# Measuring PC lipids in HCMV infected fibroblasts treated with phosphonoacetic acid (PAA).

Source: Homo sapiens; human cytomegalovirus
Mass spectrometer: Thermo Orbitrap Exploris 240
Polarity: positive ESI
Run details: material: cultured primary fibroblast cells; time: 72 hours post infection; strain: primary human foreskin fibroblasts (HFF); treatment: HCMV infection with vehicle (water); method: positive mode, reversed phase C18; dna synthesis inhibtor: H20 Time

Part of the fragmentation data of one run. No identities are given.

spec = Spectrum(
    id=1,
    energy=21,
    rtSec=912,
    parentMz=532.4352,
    ms2={101.0016: 26, 112.0841: 27, 142.1225: 100, 161.0145: 25, 222.1373: 25}
)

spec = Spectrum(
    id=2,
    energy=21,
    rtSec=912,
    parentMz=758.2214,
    ms2={149.0450: 11, 281.0510: 20, 299.0609: 25, 341.0182: 6, 355.0700: 12, 359.0291: 11, 415.0346: 19, 429.0895: 15, 503.1064: 12, 758.2206: 100}
)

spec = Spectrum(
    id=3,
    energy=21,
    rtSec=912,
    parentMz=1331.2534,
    ms2={149.1322: 17, 152.1593: 15, 202.0904: 22, 601.6455: 12, 657.3471: 12, 717.3913: 14, 812.3992: 13, 830.3427: 12, 1022.0912: 12, 1331.2556: 100}
)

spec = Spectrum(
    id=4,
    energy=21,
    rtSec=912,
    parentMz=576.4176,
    ms2={88.1121: 100, 102.1277: 55, 361.6879: 13, 459.2319: 12, 576.4171: 19}
)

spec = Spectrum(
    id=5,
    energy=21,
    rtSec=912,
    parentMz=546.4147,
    ms2={156.1384: 100, 202.0887: 63, 427.2680: 36}
)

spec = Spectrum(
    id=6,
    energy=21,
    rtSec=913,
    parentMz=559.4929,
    ms2={85.9780: 56, 89.0445: 63, 158.9643: 100, 170.1535: 94, 218.1690: 60, 331.7565: 56, 473.0694: 66}
)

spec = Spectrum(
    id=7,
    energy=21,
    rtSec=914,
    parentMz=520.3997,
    ms2={102.1277: 100, 105.1233: 59, 153.0821: 70, 429.6525: 67, 469.3181: 82}
)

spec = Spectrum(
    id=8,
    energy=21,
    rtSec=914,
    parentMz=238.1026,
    ms2={102.1279: 50, 131.0856: 100, 132.0891: 62, 233.1660: 35, 238.1059: 33}
)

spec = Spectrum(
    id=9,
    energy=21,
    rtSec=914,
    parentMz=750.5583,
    ms2={88.1120: 100, 551.3319: 1, 607.3915: 1, 663.4550: 1, 750.5584: 52}
)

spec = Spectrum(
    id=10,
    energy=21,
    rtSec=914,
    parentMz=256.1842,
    ms2={88.0758: 1, 194.0093: 5, 256.1841: 100}
)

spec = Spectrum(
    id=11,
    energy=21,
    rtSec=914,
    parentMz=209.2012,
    ms2={149.0233: 4, 209.2010: 100}
)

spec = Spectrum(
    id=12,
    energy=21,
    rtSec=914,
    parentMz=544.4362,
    ms2={93.8631: 60, 135.0808: 63, 158.9643: 76, 227.0839: 100, 270.8978: 63, 333.2650: 65, 414.3156: 67}
)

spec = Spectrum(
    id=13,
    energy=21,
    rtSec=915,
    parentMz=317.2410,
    ms2={102.1277: 100, 153.9070: 11, 298.9149: 12}
)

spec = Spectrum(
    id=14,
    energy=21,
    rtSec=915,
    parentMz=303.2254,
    ms2={88.1124: 10, 102.1278: 100}
)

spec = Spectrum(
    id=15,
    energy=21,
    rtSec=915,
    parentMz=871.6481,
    ms2={167.8054: 10, 188.9137: 10, 209.2012: 100, 213.1975: 10, 283.1987: 10, 411.9591: 11, 504.3514: 11, 639.3904: 11}
)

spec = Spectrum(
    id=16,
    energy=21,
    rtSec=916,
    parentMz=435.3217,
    ms2={51.9141: 38, 65.0752: 34, 67.0938: 36, 191.1993: 37, 281.0056: 35, 371.1171: 39, 410.4138: 38, 435.3250: 100}
)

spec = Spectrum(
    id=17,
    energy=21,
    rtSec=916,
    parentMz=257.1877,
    ms2={75.0336: 1, 195.0128: 3, 196.0057: 1, 203.0849: 4, 257.1874: 100}
)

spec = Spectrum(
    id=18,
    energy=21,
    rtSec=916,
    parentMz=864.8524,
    ms2={143.0802: 7, 170.1538: 5, 180.9543: 6, 184.1696: 9, 369.3516: 100, 747.5405: 6}
)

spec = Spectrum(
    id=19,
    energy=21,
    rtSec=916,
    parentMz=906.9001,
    ms2={277.3177: 39, 355.0703: 100, 359.0288: 43, 699.2483: 37}
)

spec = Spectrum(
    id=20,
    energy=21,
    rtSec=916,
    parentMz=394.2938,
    ms2={51.0741: 24, 149.0239: 40, 150.0266: 32, 152.8097: 26, 152.8788: 25, 209.1174: 100, 348.3356: 27}
)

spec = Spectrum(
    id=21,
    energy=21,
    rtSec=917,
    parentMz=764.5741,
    ms2={102.1276: 100, 607.3900: 1, 663.4528: 1, 764.5739: 38}
)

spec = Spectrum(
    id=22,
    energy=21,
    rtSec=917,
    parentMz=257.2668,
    ms2={64.9688: 1, 67.0058: 1, 163.2018: 1, 167.8562: 1, 195.0125: 2, 196.0054: 1, 223.0291: 1, 257.2668: 100}
)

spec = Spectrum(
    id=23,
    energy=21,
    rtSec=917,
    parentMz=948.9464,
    ms2={102.1276: 100, 265.9937: 12, 325.7484: 10, 338.3800: 11, 514.8599: 11, 639.4435: 13, 655.0260: 14, 917.0132: 13, 924.0696: 14}
)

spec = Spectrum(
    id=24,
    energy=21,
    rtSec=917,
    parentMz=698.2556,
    ms2={87.0944: 27, 193.1296: 27, 203.8956: 31, 221.7935: 25, 239.0949: 37, 295.1042: 38, 369.1221: 27, 657.7915: 28, 662.4182: 27, 698.2519: 100}
)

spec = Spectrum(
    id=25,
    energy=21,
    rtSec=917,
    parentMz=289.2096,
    ms2={88.1121: 100, 94.9501: 12, 200.0811: 12, 232.2630: 14}
)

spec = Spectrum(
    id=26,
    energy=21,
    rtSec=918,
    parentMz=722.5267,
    ms2={171.7987: 2, 495.2646: 10, 539.1619: 2, 551.3273: 23, 560.4269: 2, 607.3914: 33, 663.4529: 33, 722.5268: 100}
)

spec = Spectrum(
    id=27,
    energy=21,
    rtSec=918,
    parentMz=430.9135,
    ms2={51.9095: 3, 60.0808: 9, 64.9775: 13, 98.9841: 5, 158.9640: 100, 189.8771: 3, 208.9527: 3, 309.8461: 4, 311.2943: 5, 430.9150: 17}
)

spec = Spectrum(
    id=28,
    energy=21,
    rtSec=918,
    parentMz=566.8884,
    ms2={158.9641: 100, 281.2943: 35, 282.2788: 39, 283.2827: 35, 299.3057: 50, 300.3091: 36, 310.3300: 42, 311.3137: 55, 327.3362: 51, 430.9136: 65}
)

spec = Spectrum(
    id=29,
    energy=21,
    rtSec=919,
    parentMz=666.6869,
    ms2={72.8859: 5, 76.9530: 5, 90.8889: 5, 102.1277: 100, 162.8783: 5, 273.8560: 5, 565.5643: 16, 601.8237: 5, 610.4047: 5, 666.6856: 13}
)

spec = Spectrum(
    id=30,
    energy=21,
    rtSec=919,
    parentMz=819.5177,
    ms2={156.1743: 100, 281.7291: 61, 430.8807: 57, 510.2985: 61, 615.2224: 61, 685.9126: 80, 799.5455: 67}
)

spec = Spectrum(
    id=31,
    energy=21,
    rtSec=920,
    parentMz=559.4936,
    ms2={71.1030: 72, 71.9981: 68, 165.0090: 62, 310.2866: 63, 355.8326: 74, 406.0702: 77, 475.3980: 100, 524.7209: 67, 543.9462: 72}
)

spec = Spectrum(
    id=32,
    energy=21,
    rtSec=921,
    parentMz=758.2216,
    ms2={149.0452: 8, 221.0849: 7, 281.0517: 13, 299.0619: 27, 355.0711: 8, 359.0293: 11, 415.0368: 13, 429.0891: 12, 503.1069: 14, 758.2223: 100}
)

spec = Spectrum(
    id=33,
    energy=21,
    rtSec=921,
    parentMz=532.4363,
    ms2={85.0621: 24, 139.9190: 27, 142.1226: 100, 234.2101: 25, 256.2797: 26, 351.3429: 28, 408.4250: 27}
)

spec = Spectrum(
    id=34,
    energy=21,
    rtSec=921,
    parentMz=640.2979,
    ms2={102.1277: 100, 103.1310: 14, 136.0161: 11, 268.1058: 14, 419.8466: 12, 514.8807: 12, 566.5710: 17, 586.5881: 12}
)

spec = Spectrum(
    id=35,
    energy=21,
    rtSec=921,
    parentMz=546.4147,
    ms2={106.0043: 36, 156.1385: 100, 184.1202: 34}
)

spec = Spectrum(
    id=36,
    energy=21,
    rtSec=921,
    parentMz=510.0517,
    ms2={54.9276: 88, 109.9908: 100, 112.0448: 90, 226.1746: 96}
)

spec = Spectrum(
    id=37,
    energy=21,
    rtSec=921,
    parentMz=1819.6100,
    ms2={154.4734: 71, 198.6275: 81, 246.1215: 82, 345.2738: 82, 492.5373: 84, 1431.8550: 96, 1549.9587: 100}
)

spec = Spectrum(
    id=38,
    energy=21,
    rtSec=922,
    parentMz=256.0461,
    ms2={88.0756: 7, 194.0092: 55, 256.0460: 100}
)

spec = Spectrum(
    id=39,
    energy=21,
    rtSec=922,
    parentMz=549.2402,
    ms2={111.8607: 80, 216.8053: 88, 361.1007: 97, 377.7104: 100, 541.9784: 94}
)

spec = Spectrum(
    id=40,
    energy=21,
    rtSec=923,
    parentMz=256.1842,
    ms2={125.1072: 1, 194.0092: 5, 256.1840: 100}
)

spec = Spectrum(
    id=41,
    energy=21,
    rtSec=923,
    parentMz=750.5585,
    ms2={88.1120: 100, 607.3896: 2, 663.4564: 2, 750.5582: 54}
)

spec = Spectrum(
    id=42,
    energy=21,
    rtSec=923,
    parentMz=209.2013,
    ms2={149.0233: 4, 209.2010: 100}
)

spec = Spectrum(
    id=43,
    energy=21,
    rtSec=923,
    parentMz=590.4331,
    ms2={87.9369: 17, 102.1278: 100, 262.0096: 16, 271.8762: 18, 277.1242: 16, 288.2964: 18, 348.3965: 16, 413.6972: 18, 584.0134: 18, 590.4281: 24}
)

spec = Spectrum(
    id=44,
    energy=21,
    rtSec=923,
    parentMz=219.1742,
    ms2={65.0464: 2, 145.1663: 3, 177.0907: 2, 205.1910: 2, 219.1743: 100}
)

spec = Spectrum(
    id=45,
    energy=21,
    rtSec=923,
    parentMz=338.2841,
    ms2={83.0854: 7, 95.0670: 5, 256.2635: 65, 303.3051: 6, 321.3153: 16, 338.2862: 100}
)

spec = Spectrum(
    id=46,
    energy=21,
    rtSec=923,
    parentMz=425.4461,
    ms2={56.0397: 82, 70.0035: 97, 221.1712: 94, 242.1563: 88, 309.9004: 87, 325.9782: 93, 347.3789: 78, 385.0580: 100}
)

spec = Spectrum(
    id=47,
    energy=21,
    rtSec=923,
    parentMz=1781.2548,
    ms2={169.5586: 80, 172.9365: 79, 187.8716: 89, 229.6464: 84, 265.4162: 84, 325.7389: 87, 1222.8336: 86, 1251.4626: 85, 1488.5978: 79, 1491.5148: 100}
)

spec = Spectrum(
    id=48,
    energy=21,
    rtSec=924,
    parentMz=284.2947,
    ms2={284.0558: 1, 284.2946: 100}
)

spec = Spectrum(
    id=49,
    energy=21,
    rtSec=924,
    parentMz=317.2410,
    ms2={64.9773: 8, 66.0764: 8, 94.9082: 9, 102.1277: 100, 119.9676: 9, 291.8145: 8, 309.1907: 7, 309.2141: 9}
)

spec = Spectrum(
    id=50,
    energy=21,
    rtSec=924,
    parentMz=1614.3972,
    ms2={150.0823: 85, 150.1322: 88, 195.0452: 83, 204.8448: 87, 210.2367: 96, 217.0258: 95, 514.6511: 100, 832.5889: 92}
)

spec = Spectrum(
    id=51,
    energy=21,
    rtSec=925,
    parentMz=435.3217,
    ms2={65.9659: 20, 301.8391: 21, 316.0286: 18, 398.8344: 17, 435.3266: 100}
)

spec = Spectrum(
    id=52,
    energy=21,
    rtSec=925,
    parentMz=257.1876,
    ms2={117.9144: 1, 194.0094: 1, 195.0128: 2, 196.0053: 1, 221.7937: 1, 257.1875: 100}
)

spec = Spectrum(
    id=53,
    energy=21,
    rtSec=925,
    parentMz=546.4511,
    ms2={104.0126: 28, 108.9346: 31, 123.9280: 34, 156.1383: 100, 218.7894: 35, 227.1171: 29, 238.7480: 35, 536.6962: 33}
)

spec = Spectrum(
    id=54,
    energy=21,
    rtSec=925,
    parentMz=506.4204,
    ms2={79.8755: 99, 102.1275: 91, 102.9163: 94, 275.8737: 94, 461.3565: 100}
)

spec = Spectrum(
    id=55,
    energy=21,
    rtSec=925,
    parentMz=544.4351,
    ms2={65.0235: 55, 125.8899: 57, 140.1356: 56, 171.0176: 64, 181.8083: 59, 227.0838: 100, 368.8308: 65, 408.4849: 69}
)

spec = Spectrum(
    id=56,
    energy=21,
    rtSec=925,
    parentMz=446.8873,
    ms2={66.9687: 82, 85.0158: 77, 144.9657: 79, 149.0232: 100, 167.0335: 91, 174.9381: 98, 198.1264: 79, 282.3511: 84, 418.8373: 79}
)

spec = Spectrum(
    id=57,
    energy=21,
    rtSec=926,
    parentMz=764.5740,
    ms2={102.1276: 100, 607.3917: 1, 663.4515: 1, 764.5739: 35}
)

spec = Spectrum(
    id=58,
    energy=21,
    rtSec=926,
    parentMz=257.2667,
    ms2={83.1164: 1, 106.0821: 1, 119.0445: 1, 194.0086: 1, 195.0126: 2, 196.0052: 1, 205.1010: 1, 207.9397: 1, 257.2668: 100}
)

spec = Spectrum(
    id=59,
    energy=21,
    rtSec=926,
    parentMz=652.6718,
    ms2={88.1121: 100, 89.8803: 6, 109.0878: 6, 138.0945: 7, 205.0373: 7, 301.8556: 7, 593.5915: 8, 652.6721: 39}
)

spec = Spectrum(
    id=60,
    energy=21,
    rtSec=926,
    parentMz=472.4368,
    ms2={50.9130: 65, 102.1277: 100, 106.1170: 64, 206.0403: 59, 233.9481: 59, 240.7462: 72, 342.2430: 69, 360.1106: 59}
)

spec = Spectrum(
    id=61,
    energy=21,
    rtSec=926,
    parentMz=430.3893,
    ms2={52.9181: 3, 59.0132: 3, 60.0808: 8, 64.9774: 11, 158.9640: 100, 430.3894: 6}
)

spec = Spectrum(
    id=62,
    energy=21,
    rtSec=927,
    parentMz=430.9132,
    ms2={60.0809: 10, 64.9774: 11, 98.9260: 3, 158.9639: 100, 188.1692: 3, 203.0853: 19, 209.1226: 3, 220.1278: 3, 311.2941: 4, 430.9139: 18}
)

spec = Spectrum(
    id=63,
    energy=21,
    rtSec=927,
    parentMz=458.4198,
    ms2={53.0598: 88, 64.9496: 98, 72.0810: 100, 300.7873: 100}
)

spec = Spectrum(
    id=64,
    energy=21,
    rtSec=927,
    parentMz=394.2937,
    ms2={56.9682: 16, 76.0672: 21, 149.0230: 24, 150.0269: 32, 202.0657: 35, 203.0853: 100, 209.1172: 45, 333.2170: 19, 388.0190: 18}
)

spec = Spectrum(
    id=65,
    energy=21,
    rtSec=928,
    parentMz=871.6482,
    ms2={116.8774: 13, 133.0051: 12, 182.9612: 12, 209.2010: 100, 487.9346: 14, 624.7292: 12, 723.7648: 12, 841.0651: 13}
)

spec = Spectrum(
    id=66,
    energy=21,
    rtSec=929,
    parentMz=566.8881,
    ms2={158.9642: 100, 281.2963: 53, 282.2798: 82, 282.2983: 53, 283.2839: 57, 299.3065: 54, 300.3089: 74, 310.3101: 54, 310.3304: 92, 328.3399: 76}
)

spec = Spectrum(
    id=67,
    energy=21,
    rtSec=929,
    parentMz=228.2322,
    ms2={168.1741: 17, 228.2321: 100}
)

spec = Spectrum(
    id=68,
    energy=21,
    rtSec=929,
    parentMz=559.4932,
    ms2={69.0533: 64, 88.1122: 63, 102.1277: 74, 158.9638: 73, 170.1534: 100, 283.0474: 64, 286.7280: 65}
)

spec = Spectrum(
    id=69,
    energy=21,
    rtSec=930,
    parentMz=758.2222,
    ms2={149.0448: 10, 239.0946: 6, 281.0504: 14, 299.0614: 29, 355.0696: 12, 359.0287: 10, 415.0357: 16, 429.0895: 15, 503.1068: 10, 758.2212: 100}
)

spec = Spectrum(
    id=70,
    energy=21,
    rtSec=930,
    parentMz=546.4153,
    ms2={108.8624: 35, 156.1382: 100, 276.8969: 38, 470.8405: 40}
)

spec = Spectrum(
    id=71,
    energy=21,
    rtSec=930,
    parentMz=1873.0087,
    ms2={151.9157: 83, 160.4570: 94, 169.0673: 86, 183.5794: 82, 193.0037: 100, 624.7863: 78, 726.5152: 95}
)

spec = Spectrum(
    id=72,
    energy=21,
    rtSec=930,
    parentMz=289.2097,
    ms2={52.9488: 11, 61.1524: 12, 72.7395: 10, 86.5721: 11, 88.1120: 100, 104.6062: 13, 175.2708: 12}
)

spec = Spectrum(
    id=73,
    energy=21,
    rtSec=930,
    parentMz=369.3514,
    ms2={97.0395: 11, 105.0954: 9, 183.0475: 9, 206.0741: 8, 218.9323: 10, 232.9603: 9, 271.8769: 10, 369.3514: 100}
)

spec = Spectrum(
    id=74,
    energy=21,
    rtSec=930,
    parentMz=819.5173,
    ms2={109.0958: 93, 124.8767: 93, 156.1745: 94, 267.2920: 90, 305.0675: 86, 354.7220: 90, 471.3172: 100}
)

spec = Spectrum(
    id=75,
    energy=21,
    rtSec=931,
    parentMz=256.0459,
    ms2={125.1073: 9, 194.0092: 65, 256.0460: 100}
)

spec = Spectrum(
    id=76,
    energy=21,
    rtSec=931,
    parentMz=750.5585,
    ms2={88.1120: 100, 663.4536: 1, 750.5580: 58}
)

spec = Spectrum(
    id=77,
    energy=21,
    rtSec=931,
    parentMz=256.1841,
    ms2={88.0757: 1, 125.1071: 1, 194.0092: 4, 256.1840: 100}
)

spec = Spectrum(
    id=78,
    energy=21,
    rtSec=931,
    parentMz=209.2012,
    ms2={149.0234: 4, 167.0339: 1, 209.2010: 100}
)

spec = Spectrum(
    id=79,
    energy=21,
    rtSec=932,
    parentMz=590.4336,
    ms2={63.9450: 16, 90.9555: 13, 102.1240: 15, 102.1277: 100, 175.0863: 12, 228.2221: 16, 323.1254: 14, 329.6993: 15, 387.7966: 15, 590.4299: 28}
)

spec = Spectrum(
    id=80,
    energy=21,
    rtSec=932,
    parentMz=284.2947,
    ms2={284.0564: 1, 284.2946: 100}
)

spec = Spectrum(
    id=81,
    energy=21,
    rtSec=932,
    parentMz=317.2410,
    ms2={59.0102: 8, 102.1277: 100, 194.2170: 8, 194.8257: 8}
)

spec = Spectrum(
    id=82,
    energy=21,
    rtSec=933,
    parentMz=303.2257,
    ms2={88.1120: 12, 102.1277: 100, 149.0934: 7, 178.1622: 8}
)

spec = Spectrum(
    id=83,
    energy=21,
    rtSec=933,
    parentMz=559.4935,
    ms2={130.9778: 54, 156.9435: 86, 170.9386: 58, 229.7376: 66, 240.2042: 62, 281.3196: 62, 318.2765: 59, 343.3067: 65, 440.3745: 81, 517.4451: 100}
)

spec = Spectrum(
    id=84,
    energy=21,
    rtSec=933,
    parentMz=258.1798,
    ms2={71.8973: 3, 125.1070: 4, 196.0048: 7, 258.1790: 100}
)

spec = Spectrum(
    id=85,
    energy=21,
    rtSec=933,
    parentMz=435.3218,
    ms2={54.0124: 25, 92.0098: 29, 125.0612: 25, 137.9942: 26, 153.0026: 25, 275.0780: 24, 435.3263: 100}
)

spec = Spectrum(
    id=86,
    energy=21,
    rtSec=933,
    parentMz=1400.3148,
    ms2={149.1321: 12, 914.4034: 7, 1213.6138: 7, 1400.3152: 100}
)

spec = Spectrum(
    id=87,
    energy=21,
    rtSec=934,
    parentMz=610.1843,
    ms2={74.0966: 12, 89.0099: 9, 247.0705: 9, 281.0510: 9, 285.0104: 12, 355.0699: 56, 500.3081: 9, 537.5346: 14, 595.9768: 9, 610.1842: 100}
)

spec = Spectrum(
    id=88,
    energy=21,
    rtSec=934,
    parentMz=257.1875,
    ms2={77.9890: 1, 79.0843: 1, 96.0065: 1, 146.0595: 1, 195.0129: 2, 198.1346: 1, 257.1875: 100}
)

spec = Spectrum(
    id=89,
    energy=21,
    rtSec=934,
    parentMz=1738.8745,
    ms2={151.0328: 93, 170.6978: 86, 220.5378: 93, 278.7523: 85, 1160.0316: 100}
)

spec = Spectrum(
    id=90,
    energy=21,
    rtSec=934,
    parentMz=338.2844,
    ms2={256.2635: 72, 303.3046: 10, 321.3149: 18, 338.2862: 100}
)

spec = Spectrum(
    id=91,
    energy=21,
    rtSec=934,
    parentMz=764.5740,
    ms2={85.1012: 1, 102.1277: 100, 607.3924: 1, 663.4525: 1, 764.5741: 36}
)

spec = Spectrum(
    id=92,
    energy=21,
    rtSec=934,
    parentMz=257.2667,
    ms2={72.9288: 1, 76.0946: 1, 87.9343: 1, 120.0387: 1, 126.1109: 1, 134.8890: 1, 195.0129: 3, 196.0051: 1, 223.9833: 1, 257.2669: 100}
)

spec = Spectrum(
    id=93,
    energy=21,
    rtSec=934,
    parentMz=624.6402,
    ms2={88.1121: 100, 158.9636: 8, 221.0845: 7, 295.1025: 10, 312.1913: 7, 485.9652: 8, 537.5374: 9, 565.5684: 21, 624.6324: 58}
)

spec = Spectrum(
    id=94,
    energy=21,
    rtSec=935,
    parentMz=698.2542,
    ms2={102.1277: 41, 221.0854: 40, 239.0948: 37, 281.0502: 31, 295.1029: 41, 308.3529: 25, 369.1233: 48, 510.5392: 28, 562.5907: 32, 698.2552: 100}
)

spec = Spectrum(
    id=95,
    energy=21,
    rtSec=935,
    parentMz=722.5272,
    ms2={120.1591: 3, 331.1745: 3, 483.2660: 3, 495.2658: 13, 536.2124: 3, 551.3292: 23, 607.3920: 31, 663.4536: 28, 664.4490: 3, 722.5269: 100}
)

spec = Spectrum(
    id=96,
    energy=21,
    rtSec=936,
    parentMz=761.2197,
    ms2={80.9478: 23, 92.0674: 14, 158.9642: 14, 184.0731: 65, 288.0022: 15, 301.0607: 12, 366.3632: 15, 508.4592: 13, 712.0250: 14, 761.2176: 100}
)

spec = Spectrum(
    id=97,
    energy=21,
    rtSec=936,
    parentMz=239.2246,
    ms2={51.9384: 6, 68.0599: 8, 102.1277: 100, 215.1966: 6}
)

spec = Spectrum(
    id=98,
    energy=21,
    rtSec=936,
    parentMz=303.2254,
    ms2={52.9232: 100, 64.0764: 91, 70.0280: 95, 74.9382: 88, 201.9463: 93}
)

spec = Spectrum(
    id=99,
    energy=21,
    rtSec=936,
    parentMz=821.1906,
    ms2={100.1159: 74, 133.0863: 100, 158.1542: 85, 197.0491: 76, 248.0266: 75, 258.9343: 76, 356.4412: 82, 518.3201: 79}
)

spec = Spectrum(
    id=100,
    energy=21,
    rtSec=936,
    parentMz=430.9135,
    ms2={60.0808: 11, 64.9773: 21, 70.9350: 3, 158.9640: 100, 173.2236: 3, 200.0654: 3, 208.9536: 4, 311.8249: 4, 313.7275: 3, 430.9143: 21}
)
